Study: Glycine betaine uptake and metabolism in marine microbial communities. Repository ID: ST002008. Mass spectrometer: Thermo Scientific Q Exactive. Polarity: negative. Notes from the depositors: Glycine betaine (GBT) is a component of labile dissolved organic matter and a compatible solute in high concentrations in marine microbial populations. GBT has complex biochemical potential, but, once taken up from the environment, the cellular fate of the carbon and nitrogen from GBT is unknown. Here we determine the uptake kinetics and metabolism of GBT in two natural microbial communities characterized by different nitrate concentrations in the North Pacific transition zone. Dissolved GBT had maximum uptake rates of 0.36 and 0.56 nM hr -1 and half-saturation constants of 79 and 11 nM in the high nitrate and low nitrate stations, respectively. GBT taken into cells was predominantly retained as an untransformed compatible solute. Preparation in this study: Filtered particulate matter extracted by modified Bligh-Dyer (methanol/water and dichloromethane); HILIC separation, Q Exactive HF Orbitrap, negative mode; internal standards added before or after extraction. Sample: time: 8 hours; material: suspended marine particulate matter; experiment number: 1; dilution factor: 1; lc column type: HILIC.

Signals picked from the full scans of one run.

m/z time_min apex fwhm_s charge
96.055 5.51 2.3e5 7 -
97.039 5.51 2.2e5 7 -
175.062 5.51 2.2e5 5 -
74.023 5.51 2.0e5 16 -
162.066 5.51 1.9e5 7 -
177.077 5.51 1.8e5 7 -
137.036 5.51 1.5e5 6 -
202.073 5.51 1.4e5 7 -
165.077 5.51 1.2e5 9 -
228.931 5.55 1.9e5 20 -
81.044 5.58 4.4e5 4 -
61.005 5.58 2.5e5 20 -
114.935 5.60 6.3e5 8 -
199.037 5.60 2.1e5 42 -
60.869 5.61 6.9e5 17 -
61.027 5.63 3.3e5 51 -
311.169 5.65 1.6e5 45 -
65.013 5.68 9.2e5 7 -
82.040 5.68 7.7e5 5 -
91.029 5.68 7.4e5 5 -
68.013 5.68 5.4e5 3 -
92.024 5.68 4.7e5 5 -
99.019 5.68 3.0e5 6 -
61.036 5.68 2.9e5 8 -
63.999 5.68 1.6e5 15 -
74.023 5.68 1.4e5 12 -
60.869 5.69 4.7e5 5 -
111.019 5.71 1.3e5 8 -
60.869 5.76 7.0e5 6 -
96.959 5.76 1.4e5 8 -
301.671 5.76 1.1e5 8 -
281.248 5.76 1.1e5 20 -
239.113 5.76 1.0e5 32 -
336.327 5.76 9.1e4 6 -
114.935 5.77 5.9e5 5 -
72.008 5.79 1.2e5 11 -
96.969 5.79 9.3e4 6 -
172.006 5.82 3.2e5 19 -
124.050 5.83 1.7e5 11 -
123.901 5.83 1.4e5 17 -
562.875 5.83 8.3e4 7 -
60.967 5.86 7.8e5 9 -
91.029 5.88 8.3e5 4 -
130.040 5.88 7.3e5 5 -
145.051 5.88 6.7e5 9 -
120.055 5.88 6.2e5 9 -
121.051 5.88 5.4e5 7 -
131.035 5.88 4.9e5 7 -
171.067 5.88 4.5e5 6 -
118.040 5.88 4.3e5 9 -
157.051 5.88 4.3e5 7 -
61.004 5.88 3.9e5 19 -
163.061 5.88 3.5e5 8 -
159.067 5.88 3.2e5 5 -
186.078 5.88 2.6e5 12 -
138.066 5.88 1.5e5 18 -
61.114 5.89 8.4e5 26 -
60.869 5.89 7.9e5 8 -
114.935 5.91 6.7e5 10 -
243.062 5.91 1.1e5 10 -
172.957 5.93 1.8e5 69 -
96.976 5.93 1.6e5 43 -
61.017 5.94 5.4e5 11 -
96.959 5.94 2.4e5 11 -
96.008 5.94 1.2e5 6 -
135.065 5.97 1.6e5 17 -
61.017 5.99 7.9e5 6 -
122.966 5.99 1.2e5 8 -
227.847 6.00 2.0e5 24 -
74.023 6.00 1.5e5 11 -
114.935 6.02 8.4e5 18 -
87.019 6.02 1.1e5 6 -
128.034 6.02 1.0e5 13 -
60.869 6.03 7.9e5 5 -
126.997 6.03 3.0e5 11 -
60.974 6.03 1.8e5 6 -
164.071 6.03 1.1e5 12 -
87.008 6.05 1.2e5 20 -
131.035 6.05 1.0e5 5 -
61.009 6.08 1.5e5 30 -
99.019 6.10 3.5e5 4 -
60.869 6.11 6.1e5 11 -
97.039 6.11 1.4e5 8 -
159.067 6.11 1.4e5 12 -
61.036 6.13 3.2e5 24 -
111.019 6.13 1.8e5 35 -
80.010 6.14 2.0e5 143 -
138.019 6.14 1.6e5 74 -
188.939 6.14 9.0e4 6 -
76.969 6.17 4.1e5 268 -
95.979 6.17 2.1e5 10 -
60.975 6.17 1.4e5 11 -
122.966 6.17 1.0e5 8 -
60.984 6.19 8.4e5 9 -
72.992 6.19 1.6e5 7 -
60.974 6.19 1.3e5 12 -
115.039 6.22 1.7e5 20 -
169.097 6.22 8.0e4 6 -
126.997 6.26 7.4e5 14 -
63.999 6.26 1.4e5 6 -
